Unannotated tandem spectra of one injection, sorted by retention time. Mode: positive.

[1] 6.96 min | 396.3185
VS, >50%: 377.353 | S, 15-50%: 197.196 197.206 296.294 378.354 | M, 4-15%: 180.176 281.250 296.310 297.301 357.152

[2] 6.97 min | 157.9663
VS, >50%: 155.024

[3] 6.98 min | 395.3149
VS, >50%: 296.297 377.354 | S, 15-50%: 378.348 | M, 4-15%: 158.111 158.989 193.164 197.203 211.083 250.072 254.884 279.894 354.231 355.221 357.151

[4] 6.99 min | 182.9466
VS, >50%: 155.018 164.087 | S, 15-50%: 151.073 153.053 153.849 153.959 155.982 157.103 164.044 164.070 169.066 169.992

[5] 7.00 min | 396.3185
VS, >50%: 296.295 | M, 4-15%: 239.924 281.091 281.246 281.260 283.262 297.296 319.876 323.190 357.157 357.201 358.109 359.221 377.348

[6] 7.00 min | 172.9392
VS, >50%: 157.999 158.014 | S, 15-50%: 153.960 155.064 159.107 171.041

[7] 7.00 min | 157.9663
VS, >50%: 158.096 | S, 15-50%: 158.001 158.155 | M, 4-15%: 157.101 | W, <4%: 156.991 157.079 157.130 158.056 158.063 158.123 158.201

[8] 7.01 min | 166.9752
VS, >50%: 155.974

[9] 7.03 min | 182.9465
VS, >50%: 151.071 164.072 | S, 15-50%: 154.835 164.123 167.011 171.083

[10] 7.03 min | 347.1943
VS, >50%: 196.133 | M, 4-15%: 197.136

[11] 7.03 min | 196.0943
VS, >50%: 158.002 | S, 15-50%: 155.973 158.962 | M, 4-15%: 153.957 154.960 154.971 154.986 159.006

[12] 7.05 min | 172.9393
VS, >50%: 158.002 | S, 15-50%: 153.027 158.011 159.105

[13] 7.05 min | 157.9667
VS, >50%: 158.096 | S, 15-50%: 158.003 158.154 | M, 4-15%: 157.105 158.014 | W, <4%: 157.046 157.082 157.133 157.147 158.040 158.070 158.126 158.191 158.201

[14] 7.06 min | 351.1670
VS, >50%: 226.065 272.875 272.885 295.902 311.125 | S, 15-50%: 227.076 254.874 270.104 270.886 280.117 309.177 313.104 314.175 316.226

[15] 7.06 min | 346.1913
VS, >50%: 196.132 | S, 15-50%: 175.153 196.119 227.222 307.195 308.190 | M, 4-15%: 169.068 189.165 252.235 265.864 267.108 288.209 307.178 308.323

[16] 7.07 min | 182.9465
VS, >50%: 153.088 155.081 155.101 165.162 166.105 167.981 178.044

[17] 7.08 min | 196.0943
VS, >50%: 158.002 | S, 15-50%: 154.967 158.962 | M, 4-15%: 153.958 154.992 155.964 155.976

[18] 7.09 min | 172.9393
VS, >50%: 157.997 | S, 15-50%: 151.986 155.085 156.063 157.091 158.006 158.099

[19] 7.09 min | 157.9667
VS, >50%: 158.096 | S, 15-50%: 158.002 158.153 | M, 4-15%: 157.085 157.096 | W, <4%: 156.989 156.995 157.009 157.057 157.067 157.109 157.120 158.058 158.183

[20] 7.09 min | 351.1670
VS, >50%: 226.067 270.100 | S, 15-50%: 229.077 254.864 268.104 295.894 313.095 | M, 4-15%: 184.015 196.133 208.091 224.073 272.079 312.211 313.175

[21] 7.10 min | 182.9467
VS, >50%: 151.069 153.961 157.070 162.101 | S, 15-50%: 172.102

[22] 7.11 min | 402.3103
VS, >50%: 283.263 | S, 15-50%: 284.268

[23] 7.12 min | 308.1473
VS, >50%: 184.886 280.303 | S, 15-50%: 154.982 225.921 292.292 | M, 4-15%: 185.881 293.300

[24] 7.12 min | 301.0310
VS, >50%: 226.216 | S, 15-50%: 227.220 | M, 4-15%: 217.857 221.888 221.913 227.178 259.192 263.132 282.280 295.153

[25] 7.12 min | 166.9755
VS, >50%: 166.978 | S, 15-50%: 149.988 155.973 | M, 4-15%: 150.057

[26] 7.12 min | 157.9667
VS, >50%: 156.027

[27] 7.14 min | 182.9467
VS, >50%: 150.126 153.093 155.064 157.109 | S, 15-50%: 163.831

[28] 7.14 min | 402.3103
VS, >50%: 283.264 | S, 15-50%: 282.279 | M, 4-15%: 284.265

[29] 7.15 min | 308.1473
VS, >50%: 184.877 184.887 | S, 15-50%: 225.905 225.918 225.928 229.041 267.984 270.887 | M, 4-15%: 226.911 227.864 229.857 273.267 280.308 293.217

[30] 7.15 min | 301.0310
VS, >50%: 217.123 226.210 230.874 261.954 263.235 283.201 285.160 287.198 | S, 15-50%: 210.125 217.853 217.987 226.221 240.230 262.857

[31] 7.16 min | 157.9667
VS, >50%: 158.096 | S, 15-50%: 158.154 | M, 4-15%: 158.001 | W, <4%: 156.992 157.011 157.070 157.086 157.099 157.107 157.122 158.021 158.054

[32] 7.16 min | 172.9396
VS, >50%: 158.005 | S, 15-50%: 158.104 159.099 161.094 | M, 4-15%: 155.029 157.059 162.124

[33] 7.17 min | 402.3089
VS, >50%: 283.263 | S, 15-50%: 284.267

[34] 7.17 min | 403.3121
VS, >50%: 283.263 | S, 15-50%: 284.266

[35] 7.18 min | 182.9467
VS, >50%: 151.083 152.082 166.104

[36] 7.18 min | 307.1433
VS, >50%: 184.883 | S, 15-50%: 185.903 225.911 270.271 | M, 4-15%: 158.151 165.164 223.006 226.883 226.911 250.092 265.190 265.239 267.983 293.216

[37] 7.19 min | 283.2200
VS, >50%: 241.884 243.887 | S, 15-50%: 213.896 226.220 240.230 241.875

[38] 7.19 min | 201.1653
VS, >50%: 158.961 | S, 15-50%: 159.007 160.057 161.034 169.015 201.165 | M, 4-15%: 159.013 160.953 160.977 161.084 162.916 163.070 183.080 185.028

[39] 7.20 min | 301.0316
VS, >50%: 217.885 233.149 260.954 | S, 15-50%: 178.942 185.901 212.239 215.030 219.056 220.130 220.225 227.178 261.112

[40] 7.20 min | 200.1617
VS, >50%: 158.003 158.963 | M, 4-15%: 158.155 159.003 159.011

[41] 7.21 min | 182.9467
VS, >50%: 157.068 157.104 161.064 162.106 165.062

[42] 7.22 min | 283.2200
VS, >50%: 213.888 215.892 241.876 241.886 | S, 15-50%: 202.059 204.983 214.886 240.220 240.232 240.883 242.882 243.878 243.892 244.142

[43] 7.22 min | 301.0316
VS, >50%: 286.272 | S, 15-50%: 158.968 159.121 207.141 212.242 212.941 217.869 218.877 254.001 255.201 261.195 263.171 282.286 286.286

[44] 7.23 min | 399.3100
VS, >50%: 296.295 | S, 15-50%: 283.263 297.298

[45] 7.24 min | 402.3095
VS, >50%: 283.263 | S, 15-50%: 284.267 | M, 4-15%: 298.303

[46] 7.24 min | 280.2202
VS, >50%: 245.224 263.237 | S, 15-50%: 163.147 245.234 264.242 | M, 4-15%: 165.163 175.151 213.894 217.198 219.154 239.897 240.978 241.886 246.228

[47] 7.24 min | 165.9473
VS, >50%: 155.974

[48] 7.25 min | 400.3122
VS, >50%: 296.295 | S, 15-50%: 297.298 | M, 4-15%: 283.263

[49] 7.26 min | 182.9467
VS, >50%: 164.071 165.053 178.992

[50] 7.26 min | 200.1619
VS, >50%: 158.003 | S, 15-50%: 158.960 | M, 4-15%: 158.968 159.966 160.053 180.068

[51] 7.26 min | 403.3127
VS, >50%: 283.263 | S, 15-50%: 284.267

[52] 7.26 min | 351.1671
VS, >50%: 254.869 272.881 311.123 318.238 | S, 15-50%: 187.007 222.862 248.943 261.225 270.876 312.131 312.335 313.136 324.342 335.298

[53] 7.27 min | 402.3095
VS, >50%: 283.264 | S, 15-50%: 284.267 | M, 4-15%: 298.303

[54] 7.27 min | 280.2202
VS, >50%: 245.228 263.238 | S, 15-50%: 264.240 | M, 4-15%: 161.129 161.137 163.148 165.166 213.889 219.152 238.978 240.977 241.880 241.890 246.230

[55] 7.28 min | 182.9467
VS, >50%: 149.988 151.074 155.085 164.035 165.093 165.165 166.981 167.844 171.102

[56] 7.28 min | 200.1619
VS, >50%: 158.002 158.961 | M, 4-15%: 161.993 163.093

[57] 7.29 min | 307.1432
VS, >50%: 184.886 | S, 15-50%: 185.886 225.911 | M, 4-15%: 168.120 170.849 181.161 224.880 226.912 229.037 233.130 241.134 247.165 265.184 273.190

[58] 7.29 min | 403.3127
VS, >50%: 283.263 | S, 15-50%: 284.270

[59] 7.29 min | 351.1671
VS, >50%: 252.872 311.135 333.283 | S, 15-50%: 254.865 254.879 268.923 270.080 271.101 272.886 276.226 295.896 309.184 313.179 316.234

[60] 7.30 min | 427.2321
VS, >50%: 309.279 | S, 15-50%: 310.284 | M, 4-15%: 311.292

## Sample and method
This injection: run type: blank; method: UPLC-QTOF DDA MS/MS, 1 uL injection
Title: Zostera 171106 CDWpeak 150-1200mz
Tags: seagrass
Repository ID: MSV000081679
